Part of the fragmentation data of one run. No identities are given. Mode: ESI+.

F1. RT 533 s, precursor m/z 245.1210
{"mz": [143.0856, 129.0692, 122.0971, 128.0652, 157.1026, 245.1214, 231.0974, 231.1124, 230.0927, 181.0994, 170.1114, 101.0503, 215.0944, 199.1628, 115.0572, 91.0514, 185.1288, 230.1083],
 "rel": [999, 209, 140, 137, 134, 125, 124, 95, 74, 60, 47, 46, 45, 44, 41, 40, 40, 40]}

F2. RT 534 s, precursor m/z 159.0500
{"mz": [115.0554, 144.0588, 141.0691, 91.0603, 116.0678, 129.0717, 91.0538, 116.0587, 117.0676, 131.0806, 131.0872, 142.0669, 128.0621, 145.0621, 104.0649, 116.0498, 119.0950, 112.9536],
 "rel": [999, 783, 461, 372, 245, 215, 175, 117, 87, 85, 81, 45, 44, 42, 41, 33, 33, 31]}

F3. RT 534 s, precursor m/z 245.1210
{"mz": [143.0864, 231.1041, 128.0602, 129.0707, 231.1220, 142.0783, 157.1036, 122.0982, 121.0647, 156.0965, 167.0812, 155.0886, 230.1161, 69.0698, 120.9571, 217.1043, 227.0801, 141.0708],
 "rel": [999, 546, 405, 336, 145, 140, 136, 129, 124, 116, 101, 98, 84, 79, 74, 71, 62, 57]}

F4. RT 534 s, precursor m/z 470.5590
{"mz": [358.1793, 371.2570, 291.1483, 277.1880, 264.1486, 301.1005, 345.2161, 149.1364, 123.1182, 148.1260, 371.2321, 411.2525, 361.0991, 387.2084, 133.0668, 275.2042, 388.3011, 109.0654],
 "rel": [999, 481, 374, 312, 303, 303, 294, 285, 268, 250, 250, 250, 232, 232, 223, 223, 223, 214]}

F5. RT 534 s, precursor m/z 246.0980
{"mz": [231.1060, 232.1068, 124.0866, 144.0901, 159.1156, 246.0992, 121.0924, 107.0610, 187.1498, 141.0132, 230.0940, 148.0867, 197.0366, 221.0736, 158.0760, 176.0863, 130.0607, 120.0822],
 "rel": [999, 381, 304, 155, 117, 102, 96, 90, 86, 85, 74, 64, 63, 61, 57, 50, 48, 46]}

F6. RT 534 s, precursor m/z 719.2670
{"mz": [497.2491, 322.1265, 375.2091, 636.7714, 627.2045, 678.2770, 370.1879, 688.3582, 130.0404, 116.1085, 476.3425, 252.2337, 499.1862, 661.9892, 416.1510, 633.8249, 648.3662, 323.2746],
 "rel": [999, 938, 877, 755, 673, 673, 653, 653, 612, 571, 571, 551, 530, 530, 510, 510, 510, 489]}

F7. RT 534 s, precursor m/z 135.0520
{"mz": [107.0520, 77.0407, 91.0614, 107.0433, 91.0476, 116.0642, 95.0582, 93.0649, 94.0451, 91.0123, 65.0387, 105.0760, 92.0579, 107.0898, 115.0538, 119.0514],
 "rel": [999, 345, 345, 178, 161, 145, 89, 81, 81, 78, 61, 53, 50, 50, 50, 50]}

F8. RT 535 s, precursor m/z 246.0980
{"mz": [231.1046, 124.0884, 230.1010, 148.0901, 162.0937, 216.0820, 244.1082, 230.0889, 232.1041, 165.1006, 143.0899, 204.0769, 244.1213, 185.0568, 145.0616, 107.0283, 244.1009, 229.0908],
 "rel": [999, 189, 187, 179, 169, 123, 108, 100, 90, 79, 77, 71, 63, 59, 56, 51, 48, 44]}

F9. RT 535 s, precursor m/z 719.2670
{"mz": [319.2371, 689.4105, 154.0552, 573.2838, 702.5146, 387.1459, 699.8997, 549.0503, 689.4586, 586.3368, 638.3630, 306.2166, 468.0599, 89.0595, 254.2038, 407.1317, 648.4343, 347.1635],
 "rel": [999, 810, 754, 716, 716, 697, 660, 603, 565, 528, 509, 490, 490, 471, 471, 471, 452, 434]}

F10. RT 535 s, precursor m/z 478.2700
{"mz": [337.2685, 337.2816, 338.2809, 217.1147, 338.2707, 437.3002, 273.0018, 478.2758, 276.2408, 146.1550, 306.2833, 216.0636, 135.0807, 319.2655, 184.0806, 272.1977, 444.1208, 311.2224],
 "rel": [999, 570, 240, 189, 177, 152, 133, 128, 128, 124, 114, 86, 76, 74, 69, 69, 69, 65]}

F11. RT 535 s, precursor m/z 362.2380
{"mz": [199.1476, 135.0873, 240.1565, 219.0716, 142.0880, 321.1646, 220.0856, 247.9725, 145.0985, 298.1634, 345.0965, 135.9940, 183.1078, 316.2594, 133.1026, 195.0087, 259.1124, 169.0866],
 "rel": [999, 908, 794, 704, 636, 613, 590, 590, 568, 545, 545, 522, 522, 522, 500, 500, 500, 477]}

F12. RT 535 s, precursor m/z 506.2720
{"mz": [351.1827, 319.1609, 291.1559, 319.1505, 291.1704, 333.1720, 365.1981, 352.1857, 263.1640, 305.1776, 323.1839, 465.2950, 381.1033, 292.1666, 324.1966, 259.1326, 231.1361, 144.0737],
 "rel": [999, 585, 404, 363, 325, 313, 294, 274, 203, 191, 178, 155, 112, 109, 108, 106, 88, 86]}

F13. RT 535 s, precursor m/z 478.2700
{"mz": [337.2716, 337.2879, 338.2812, 417.2229, 235.2491, 306.2835, 263.2399, 161.0675, 355.1280, 339.2915, 179.1549, 347.2683, 398.1095, 362.3612, 207.1461, 175.1481, 202.1208, 344.3474],
 "rel": [999, 410, 313, 161, 149, 137, 117, 113, 103, 97, 93, 91, 77, 73, 71, 69, 67, 67]}

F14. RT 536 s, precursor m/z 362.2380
{"mz": [195.1206, 263.1295, 119.0643, 334.2358, 220.1391, 191.0704, 302.2482, 286.1241, 139.0669, 152.0767, 259.1472, 321.2391, 188.1554, 275.1002, 317.2461, 97.1032, 241.0880, 281.9426],
 "rel": [999, 689, 567, 554, 513, 486, 459, 445, 378, 351, 351, 351, 338, 338, 338, 324, 324, 311]}

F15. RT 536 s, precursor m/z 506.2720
{"mz": [291.1596, 351.1836, 365.2027, 333.1739, 319.1628, 337.1754, 366.1984, 291.1753, 323.1836, 319.1512, 323.1981, 287.1365, 397.2192, 277.1425, 320.1575, 245.1302, 351.2057, 345.1497],
 "rel": [999, 929, 385, 286, 221, 210, 203, 187, 160, 156, 136, 124, 119, 118, 111, 105, 102, 97]}

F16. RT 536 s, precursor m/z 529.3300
{"mz": [469.3320, 470.3374, 451.3254, 452.3253, 529.3237, 425.3037, 423.3337],
 "rel": [999, 204, 168, 47, 44, 38, 23]}

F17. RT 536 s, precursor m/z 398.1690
{"mz": [161.0600, 380.1876, 357.1443, 179.0766, 179.0682, 357.1578, 380.2007, 255.1021, 162.0648, 180.0765, 258.0826, 208.1752, 142.1602, 105.0700, 180.0676, 236.1040, 357.1714, 133.1017],
 "rel": [999, 502, 180, 164, 160, 159, 137, 89, 87, 85, 70, 66, 62, 57, 52, 44, 42, 40]}

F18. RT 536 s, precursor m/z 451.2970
{"mz": [189.1670, 215.1463, 433.3162, 405.3086, 434.3144, 405.3300, 289.1823, 433.3000, 201.1648, 190.1688, 119.0877, 217.1528, 187.1432, 406.3194, 149.1337, 169.1365, 290.1859, 289.1726],
 "rel": [999, 742, 673, 670, 567, 359, 358, 355, 324, 288, 272, 250, 250, 243, 237, 233, 224, 219]}

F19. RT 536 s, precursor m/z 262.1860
{"mz": [220.1166, 133.1035, 202.0831, 178.1347, 258.0583, 123.1156, 247.1340, 93.0697, 222.0504, 79.0578, 117.0747, 198.1155, 250.2590, 95.0885, 133.0970, 179.1498, 153.1010, 235.1326],
 "rel": [999, 902, 860, 791, 777, 652, 624, 569, 527, 513, 500, 472, 472, 458, 430, 416, 403, 403]}

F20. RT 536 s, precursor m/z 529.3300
{"mz": [469.3328, 470.3372, 451.3237, 452.3288, 425.3126, 405.3277, 439.3247],
 "rel": [999, 216, 133, 52, 27, 26, 25]}

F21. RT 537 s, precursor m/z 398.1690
{"mz": [161.0618, 357.1483, 255.1030, 179.0734, 357.1364, 105.0677, 185.1401, 200.1436, 162.0609, 105.0761, 380.1987, 358.1457, 356.2604, 229.2365, 162.0690, 187.1539, 357.1799, 135.0817],
 "rel": [999, 413, 410, 269, 157, 143, 126, 126, 109, 108, 98, 94, 92, 80, 79, 77, 77, 75]}

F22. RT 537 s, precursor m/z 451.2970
{"mz": [405.3140, 289.1852, 433.3076, 289.1753, 163.1454, 213.1687, 189.1672, 217.1543, 187.1570, 119.0891, 215.1481, 217.1623, 290.1969, 199.1542, 203.1797, 387.1790, 199.1463, 216.1488],
 "rel": [999, 806, 446, 410, 365, 354, 334, 314, 293, 279, 265, 213, 207, 187, 179, 179, 176, 170]}

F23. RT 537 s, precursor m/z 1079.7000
{"mz": [551.3354, 1079.6973, 552.3331, 595.4507, 1002.2601, 1074.9186, 1044.5758],
 "rel": [999, 434, 191, 38, 29, 27, 22]}

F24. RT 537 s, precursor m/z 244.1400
{"mz": [214.1230, 187.1037, 229.1469, 215.1320, 215.1210, 119.0954, 173.0884, 215.1428, 147.1233, 212.1439, 230.1502, 202.0779, 212.1354, 159.1114, 229.1604, 188.1020, 133.1107, 161.0486],
 "rel": [999, 407, 274, 270, 99, 99, 90, 67, 60, 54, 54, 53, 52, 51, 51, 47, 44, 37]}

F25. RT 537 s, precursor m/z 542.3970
{"mz": [235.1589, 236.1653, 387.1874, 178.0595, 236.1731, 359.1812, 391.2231, 423.2398, 391.2087, 524.4220, 507.2368, 249.1187, 289.1824, 419.1993, 239.1568, 296.3049, 504.2624, 387.1732],
 "rel": [999, 940, 785, 599, 550, 466, 435, 413, 405, 393, 353, 286, 280, 280, 273, 260, 260, 259]}

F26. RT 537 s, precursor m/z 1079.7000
{"mz": [551.3367, 1079.6862, 552.3318, 1074.2100, 959.1215, 419.2321, 553.3605, 1071.4302, 722.6349, 1001.5682, 1071.9146, 701.5448, 386.1508, 658.0375, 681.4147, 611.2847, 953.7431, 1013.4789],
 "rel": [999, 879, 150, 63, 35, 34, 32, 29, 28, 28, 26, 25, 24, 23, 23, 22, 21, 21]}

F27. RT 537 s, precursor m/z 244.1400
{"mz": [214.1222, 187.0972, 229.1507, 229.1403, 187.1056, 188.1039, 215.1277, 214.1346, 165.9785, 229.1605, 107.0684, 230.1500, 212.1389, 188.1119, 171.1280, 143.0870, 142.0822, 112.0461],
 "rel": [999, 492, 267, 207, 163, 144, 138, 136, 123, 115, 110, 107, 88, 74, 68, 61, 57, 45]}

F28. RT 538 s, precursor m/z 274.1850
{"mz": [258.2330, 246.1316, 212.0856, 199.1554, 105.0711, 119.0860, 150.1063, 145.0645, 217.0894, 128.0504, 233.2075, 242.1078, 112.9884, 172.1246, 180.1360, 190.1521, 192.9248, 245.0436],
 "rel": [999, 916, 833, 682, 649, 616, 599, 583, 550, 533, 516, 500, 483, 416, 416, 416, 416, 416]}

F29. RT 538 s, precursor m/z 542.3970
{"mz": [419.2206, 391.2061, 387.1789, 235.1672, 363.3700, 349.1527, 391.2270, 270.2154, 359.1806, 285.1246, 419.2007, 112.1192, 434.9211, 385.1269, 106.0453, 163.1529, 235.1556, 309.2126],
 "rel": [999, 991, 784, 699, 645, 591, 557, 526, 494, 462, 430, 419, 408, 365, 355, 355, 322, 312]}

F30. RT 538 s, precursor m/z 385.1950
{"mz": [233.1551, 205.1587, 215.1412, 187.1542, 261.1452, 177.1662, 206.1603, 133.1030, 265.1768, 107.0868, 191.1494, 216.1501, 234.1589, 293.1786, 354.2258, 294.1849, 234.1507, 187.1420],
 "rel": [999, 631, 110, 105, 66, 53, 46, 46, 45, 44, 40, 40, 30, 29, 29, 27, 25, 25]}

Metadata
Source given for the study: cover crops
Preparation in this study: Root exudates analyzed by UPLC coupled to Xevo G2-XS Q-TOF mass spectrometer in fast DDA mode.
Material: root exudate
Project: CoverCrop RootExudates LCMS/MS DDA
Keywords: cover crops
